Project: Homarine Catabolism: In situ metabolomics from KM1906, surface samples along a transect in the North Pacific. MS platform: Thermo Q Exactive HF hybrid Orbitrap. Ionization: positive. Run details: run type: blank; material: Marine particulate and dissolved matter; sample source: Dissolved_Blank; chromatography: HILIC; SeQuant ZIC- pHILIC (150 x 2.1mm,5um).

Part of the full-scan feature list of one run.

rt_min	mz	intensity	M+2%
0.07	214.090	6.1e7	4
0.07	231.116	7.8e6	-
0.07	158.027	4.0e6	3
0.07	141.001	1.8e6	-
0.07	212.074	1.2e6	-
0.07	228.069	8.5e5	-
0.07	102.092	7.0e5	-
0.07	210.058	4.7e5	-
0.07	230.085	2.8e5	-
0.07	105.045	1.7e5	-
0.07	219.048	1.6e5	-
0.07	170.027	1.6e5	-
0.07	123.117	8.3e4	-
0.09	113.108	1.8e8	-
0.09	74.097	1.4e8	-
0.09	111.092	1.1e8	-
0.09	72.081	6.6e7	-
0.09	115.123	6.1e7	-
0.09	157.134	4.7e7	-
0.09	96.081	3.8e7	-
0.09	88.076	2.6e7	-
0.09	132.102	1.9e7	-
0.09	114.092	1.7e7	-
0.09	116.107	1.2e7	-
0.09	98.097	1.0e7	-
0.09	159.149	1.0e7	-
0.09	112.076	8.8e6	-
0.09	100.113	7.2e6	-
0.09	70.066	6.6e6	-
0.09	87.092	3.9e6	-
0.09	102.128	3.6e6	-
0.09	130.086	3.2e6	-
0.09	131.118	3.2e6	-
0.09	259.148	2.0e6	-
0.09	156.150	1.9e6	-
0.09	173.129	1.5e6	-
0.09	95.050	1.5e6	-
0.09	86.061	1.3e6	-
0.09	94.066	1.2e6	-
0.09	100.051	1.1e6	-
0.09	90.092	9.8e5	-
0.09	144.138	9.3e5	-
0.09	142.123	7.9e5	-
0.09	80.050	6.3e5	-
0.09	86.097	4.9e5	-
0.09	125.108	4.4e5	-
0.09	126.128	4.2e5	-
0.09	174.113	3.5e5	-
0.09	122.097	3.3e5	-
0.09	84.081	3.0e5	-
0.09	109.076	2.3e5	-
0.09	73.078	2.2e5	-
0.09	273.127	2.2e5	-
0.09	97.065	2.1e5	-
0.09	77.039	2.0e5	-
0.09	136.022	1.7e5	-
0.09	71.050	1.6e5	-
0.09	101.071	1.6e5	-
0.09	128.144	1.4e5	-
0.09	198.124	1.3e5	-
0.09	151.112	1.2e5	-
0.10	128.954	7.9e5	-
0.10	85.077	7.7e5	-
0.10	62.983	2.0e5	-
0.10	123.041	1.4e5	-
0.10	227.339	1.2e5	-
0.10	186.149	9.0e4	-
0.10	83.086	8.3e4	-
0.12	89.108	8.6e5	-
0.12	133.134	8.1e4	-
0.13	93.022	9.4e4	-
0.15	324.077	3.2e5	-
0.15	383.400	2.6e5	-
0.16	339.264	4.0e5	-
0.18	194.085	3.5e5	-
0.18	520.356	1.7e5	-
0.18	257.153	9.9e4	-
0.20	341.104	9.1e5	-
0.20	284.197	4.4e5	-
0.20	125.071	1.6e5	-
0.20	297.050	1.6e5	-
0.20	108.081	1.3e5	-
0.20	88.113	1.3e5	-
0.26	269.035	3.9e5	-
0.28	296.046	4.1e6	-
0.34	131.118	6.5e5	-
0.39	286.117	1.3e5	-
0.45	259.148	4.7e5	-
0.45	100.076	4.3e5	-
0.45	125.071	1.9e5	-
0.45	112.062	1.5e5	-
0.45	212.074	1.3e5	-
0.46	102.092	1.5e5	-
0.53	143.154	8.0e4	-
0.59	125.071	2.1e5	-
0.70	128.954	2.8e5	-
0.71	86.061	1.4e5	-
0.76	130.159	1.5e5	-
0.93	92.037	8.1e5	-
1.15	112.062	1.8e5	-
1.15	212.074	8.2e4	-
1.15	96.045	7.7e4	-
1.47	128.954	2.1e5	-
1.50	114.111	1.9e5	-
1.52	432.238	2.2e5	-
1.52	460.270	2.0e5	-
1.54	415.212	1.2e5	-
1.57	236.113	8.1e5	-
1.57	100.076	2.2e5	-
1.57	264.144	1.3e5	-
1.58	159.065	2.7e5	-
1.60	191.128	1.7e5	-
1.62	259.148	1.5e6	4
1.62	367.094	1.7e5	-
1.62	316.212	1.6e5	-
1.62	181.122	1.2e5	-
1.62	294.952	7.9e4	-
1.63	183.078	3.1e5	-
1.63	101.060	2.0e5	-
1.63	191.164	1.6e5	-
1.63	252.181	8.0e4	-
1.65	239.128	5.5e5	-
1.65	98.985	1.3e5	-
1.66	163.075	7.0e5	-
1.66	284.186	2.8e5	-
1.66	202.144	1.1e5	-
1.66	235.154	1.0e5	-
1.66	230.175	8.2e4	-
1.68	199.181	1.3e6	-
1.68	217.107	5.2e5	-
1.68	207.159	4.6e5	-
1.68	105.034	3.3e5	-
1.68	158.154	2.6e5	-
1.68	153.091	1.3e5	-
1.68	192.138	1.1e5	-
1.68	188.128	9.5e4	-
1.68	171.102	8.4e4	-
1.69	224.186	2.7e5	-
1.69	234.134	2.1e5	-
1.69	173.081	1.0e5	-
1.69	262.165	1.0e5	-
1.71	251.185	5.8e5	-
1.71	169.086	1.6e5	-
1.71	95.050	1.2e5	-
1.72	163.133	1.5e7	1
1.72	180.160	4.9e6	-
1.72	149.060	1.8e6	-
1.72	107.071	1.4e6	-
1.72	211.097	9.1e5	-
1.72	89.060	5.1e5	-
1.72	208.191	5.0e5	-
1.72	105.034	4.2e5	-
1.72	130.086	3.9e5	-
1.72	256.155	2.9e5	-
1.72	144.138	2.6e5	-
1.72	225.196	2.1e5	-
1.72	228.123	1.8e5	-
1.72	115.076	1.3e5	-
1.72	101.097	1.3e5	-
1.72	83.086	1.1e5	-
1.72	97.065	8.5e4	-
1.72	141.114	8.2e4	-
1.72	183.138	7.7e4	-
1.74	73.065	4.2e5	-
1.74	234.077	2.9e5	-
1.74	208.155	1.2e5	-
1.74	151.112	8.9e4	-
1.75	204.102	3.4e5	-
1.75	130.159	2.0e5	-
1.75	169.122	1.5e5	-
1.75	155.107	1.4e5	-
1.75	275.143	8.2e4	-
1.75	89.072	7.9e4	-
1.77	171.149	6.2e6	-
1.77	213.160	1.7e5	-
1.77	91.055	1.2e5	-
1.77	130.123	1.1e5	-
1.77	123.117	9.9e4	-
1.77	150.091	9.0e4	-
1.79	196.170	5.2e6	-
1.79	198.185	2.1e6	-
1.79	149.117	5.9e5	-
1.79	73.066	5.0e5	-
1.79	183.102	1.6e5	-
1.79	166.144	1.6e5	-
1.79	168.138	1.5e5	-
1.79	246.170	1.3e5	-
1.79	179.128	1.2e5	-
1.79	131.107	9.2e4	-
1.80	264.069	8.4e4	-
1.82	109.102	1.2e5	-
1.83	184.170	2.3e7	1
1.83	194.154	5.8e5	-
1.83	102.092	1.7e5	-
1.83	156.138	1.5e5	-
1.83	136.076	1.4e5	-
1.83	179.064	1.4e5	-
1.83	141.091	1.1e5	-
1.83	196.118	1.1e5	-
1.83	121.101	9.9e4	-
